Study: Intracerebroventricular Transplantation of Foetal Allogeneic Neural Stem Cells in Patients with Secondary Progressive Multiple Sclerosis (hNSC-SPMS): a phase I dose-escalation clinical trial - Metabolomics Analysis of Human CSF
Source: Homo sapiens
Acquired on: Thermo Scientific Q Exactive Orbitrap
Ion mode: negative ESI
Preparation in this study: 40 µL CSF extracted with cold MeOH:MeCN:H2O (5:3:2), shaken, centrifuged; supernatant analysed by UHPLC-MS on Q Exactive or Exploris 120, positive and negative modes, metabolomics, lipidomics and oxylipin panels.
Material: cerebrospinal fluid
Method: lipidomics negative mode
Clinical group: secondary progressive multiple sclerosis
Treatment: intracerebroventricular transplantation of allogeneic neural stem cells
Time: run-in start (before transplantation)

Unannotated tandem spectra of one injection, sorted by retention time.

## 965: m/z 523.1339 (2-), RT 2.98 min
MZ height
59.012 10
78.061 3
89.041 75
91.038 4
168.019 4
206.231 4
233.643 3
253.912 4
270.050 4
277.616 4
282.995 13
284.993 22
340.982 40
341.983 30
342.981 100
344.958 8
370.230 4
373.063 17
400.968 26
415.004 5
416.005 7
416.999 31
418.980 6
431.032 7
432.035 11
433.031 63
440.912 4
451.042 10
507.053 18

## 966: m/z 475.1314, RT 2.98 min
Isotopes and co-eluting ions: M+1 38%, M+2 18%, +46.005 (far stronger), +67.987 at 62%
MZ height
89.041 100
116.853 34
152.851 30
281.017 31
286.900 31
385.082 83

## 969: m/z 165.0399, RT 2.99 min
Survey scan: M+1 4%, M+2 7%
MZ height
74.989 7
91.021 4
93.000 5
149.008 100
165.040 17

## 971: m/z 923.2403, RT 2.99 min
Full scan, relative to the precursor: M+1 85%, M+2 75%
MZ height
89.041 39
102.870 10
155.173 9
163.214 9
190.068 9
281.018 13
299.027 17
306.800 10
310.129 9
371.066 100
409.040 9
461.118 35
485.716 11
796.765 12

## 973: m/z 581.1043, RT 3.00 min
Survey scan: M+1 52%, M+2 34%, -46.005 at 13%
MZ height
59.012 6
89.041 32
182.785 6
282.995 16
310.843 7
340.983 82
342.963 9
398.971 17
415.003 19
431.034 34
449.044 12
490.999 47
505.055 7
521.083 100

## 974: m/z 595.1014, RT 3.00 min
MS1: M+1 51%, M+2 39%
MZ height
73.908 8
77.062 8
89.041 100
100.027 8
316.669 9
327.769 9
342.962 18
357.014 12
398.967 11
415.002 73
445.086 15
505.051 88

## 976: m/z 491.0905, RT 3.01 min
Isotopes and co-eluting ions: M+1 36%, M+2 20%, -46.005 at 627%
MZ height
268.943 61
290.212 15
291.934 15
317.970 14
329.107 15
340.984 20
342.961 72
358.994 42
377.004 24
401.042 18
449.044 100
491.091 48

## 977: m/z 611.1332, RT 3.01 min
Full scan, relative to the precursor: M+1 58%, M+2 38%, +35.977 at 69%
MZ height
67.096 5
89.041 48
128.861 5
282.995 14
309.200 6
340.983 86
398.969 13
415.001 23
431.032 41
449.038 7
521.084 100

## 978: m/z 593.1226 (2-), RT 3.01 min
MZ height
53.981 12
89.041 100
106.031 15
144.686 15
151.366 14
151.380 13
216.796 14
282.320 16
293.660 15
340.984 24
593.124 53

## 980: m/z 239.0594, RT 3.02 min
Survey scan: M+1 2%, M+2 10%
MZ height
91.021 10
223.028 100

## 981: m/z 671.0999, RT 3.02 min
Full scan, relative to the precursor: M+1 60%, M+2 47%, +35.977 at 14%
MZ height
491.000 100

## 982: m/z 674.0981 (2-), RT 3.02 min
MZ height
61.987 100
92.158 5
322.993 3
491.999 7
493.000 13
493.999 33
664.555 3

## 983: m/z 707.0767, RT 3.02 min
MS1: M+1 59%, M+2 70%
MZ height
69.997 11
113.995 15
301.072 15
490.999 100

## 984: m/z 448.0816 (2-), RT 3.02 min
MZ height
89.041 100
90.041 16
91.038 15
140.177 10
203.936 9
237.507 10
243.063 12
268.979 10
275.765 9
357.030 9
358.033 43
366.464 10
448.084 64

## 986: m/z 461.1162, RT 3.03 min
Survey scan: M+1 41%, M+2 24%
MZ height
89.041 83
264.985 4
281.016 24
282.997 7
339.003 16
355.036 7
357.015 3
371.066 100
445.084 10

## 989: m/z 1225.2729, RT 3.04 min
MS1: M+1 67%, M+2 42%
MZ height
89.041 11
94.019 6
184.112 7
204.892 7
271.966 7
280.343 7
340.983 40
341.981 12
342.986 9
376.240 8
415.001 9
431.033 21
432.034 15
458.243 9
521.083 100
522.084 66
523.084 48

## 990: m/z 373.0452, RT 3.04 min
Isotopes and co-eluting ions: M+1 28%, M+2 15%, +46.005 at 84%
MZ height
65.065 8
74.990 17
89.041 44
91.021 81
93.000 14
119.081 8
148.132 10
198.973 10
217.031 10
220.814 10
225.008 27
249.946 11
266.963 16
282.996 100
357.015 69
358.991 24
373.047 51

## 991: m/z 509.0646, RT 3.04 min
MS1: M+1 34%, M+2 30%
MZ height
80.088 20
118.041 21
253.920 20
268.944 51
342.963 60
347.130 18
358.996 37
377.006 25
449.042 100
500.116 23

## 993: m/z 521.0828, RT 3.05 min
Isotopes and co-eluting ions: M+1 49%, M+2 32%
MZ height
89.042 38
91.006 3
193.102 3
266.963 4
282.995 17
340.983 100
342.962 10
398.970 13
415.002 29
431.033 56
505.052 8
521.083 72

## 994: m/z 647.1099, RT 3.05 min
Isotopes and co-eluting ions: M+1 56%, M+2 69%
MZ height
89.041 13
100.885 10
212.074 8
340.983 49
398.971 11
431.036 19
521.083 100
613.062 10

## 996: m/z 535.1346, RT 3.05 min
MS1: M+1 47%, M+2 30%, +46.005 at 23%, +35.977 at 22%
MZ height
51.017 14
89.041 100
355.034 26
445.084 51

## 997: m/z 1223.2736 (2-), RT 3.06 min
MZ height
92.152 8
100.737 9
142.559 8
154.967 8
176.315 9
209.666 10
260.348 8
340.982 35
431.030 16
521.082 100
909.526 9
1121.541 12

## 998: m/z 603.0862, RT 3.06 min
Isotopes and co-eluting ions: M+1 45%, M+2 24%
MZ height
89.041 51
118.070 34
122.074 40
252.817 44
340.984 76
354.096 38
414.997 42
431.030 54
521.084 100
527.031 46
571.255 45

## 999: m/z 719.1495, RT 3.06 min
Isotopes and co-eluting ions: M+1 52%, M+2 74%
MZ height
151.817 94
234.796 96
276.261 100
557.058 95
611.037 91

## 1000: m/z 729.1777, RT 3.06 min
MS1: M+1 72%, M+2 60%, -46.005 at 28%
MZ height
91.021 44
112.039 30
149.008 53
165.040 100
223.028 59
463.138 36

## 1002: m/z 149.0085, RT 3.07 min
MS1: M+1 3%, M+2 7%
MZ height
74.989 7
93.000 6
149.009 100

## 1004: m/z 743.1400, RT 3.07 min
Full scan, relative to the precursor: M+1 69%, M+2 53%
MZ height
89.041 83
148.029 11
248.105 11
254.126 11
304.256 10
490.998 100
563.038 28
653.089 42

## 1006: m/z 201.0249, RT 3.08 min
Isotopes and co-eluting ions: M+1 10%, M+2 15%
MZ height
59.012 100
157.035 4
159.014 6
201.025 12

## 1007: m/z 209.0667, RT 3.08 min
MZ height
74.989 3
149.008 100
150.988 3
167.020 6

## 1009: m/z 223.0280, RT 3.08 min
MZ height
74.989 5
93.000 3
149.009 4
206.997 3
223.028 100

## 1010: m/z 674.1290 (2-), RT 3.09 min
MZ height
52.737 4
61.987 100
65.177 4
135.859 5
150.034 5
166.012 5
203.421 5
259.684 5
359.013 5
491.001 8
492.001 32
493.000 43
493.998 80

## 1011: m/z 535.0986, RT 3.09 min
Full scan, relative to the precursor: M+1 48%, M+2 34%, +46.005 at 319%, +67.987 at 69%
MZ height
89.042 100
404.699 14
445.088 18
535.099 40

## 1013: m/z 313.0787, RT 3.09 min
MZ height
74.989 11
91.021 100
93.000 14

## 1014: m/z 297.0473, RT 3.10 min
MZ height
77.077 3
130.025 3
149.008 55
264.985 41
281.016 26
282.994 7
297.047 100

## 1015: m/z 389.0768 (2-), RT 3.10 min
MZ height
59.012 47
60.556 5
66.921 6
81.337 5
92.158 9
101.493 7
149.008 22
151.005 8
165.040 20
167.037 8
208.380 7
208.976 34
266.965 9
282.995 58
299.027 100
301.005 13
318.326 6
381.735 6
398.133 7

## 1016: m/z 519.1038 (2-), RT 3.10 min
MZ height
70.956 8
81.975 9
89.041 100
114.148 8
125.877 9
160.421 8
161.340 8
250.810 11
357.014 84

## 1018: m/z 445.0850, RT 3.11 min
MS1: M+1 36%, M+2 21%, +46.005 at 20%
MZ height
89.041 100
264.983 5
282.996 15
339.004 8
355.035 39
445.086 43

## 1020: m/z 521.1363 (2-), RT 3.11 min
MZ height
59.012 3
89.041 47
149.009 3
282.996 18
340.983 100
342.964 10
357.015 3
371.067 8
398.971 14
415.002 25
431.033 47
449.044 6
505.052 10

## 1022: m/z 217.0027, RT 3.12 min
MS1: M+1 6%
MZ height
59.012 100
132.981 3
174.992 37
217.003 13

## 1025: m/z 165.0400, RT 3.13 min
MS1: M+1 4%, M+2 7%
MZ height
74.989 6
91.021 4
93.000 7
149.008 100
165.040 16
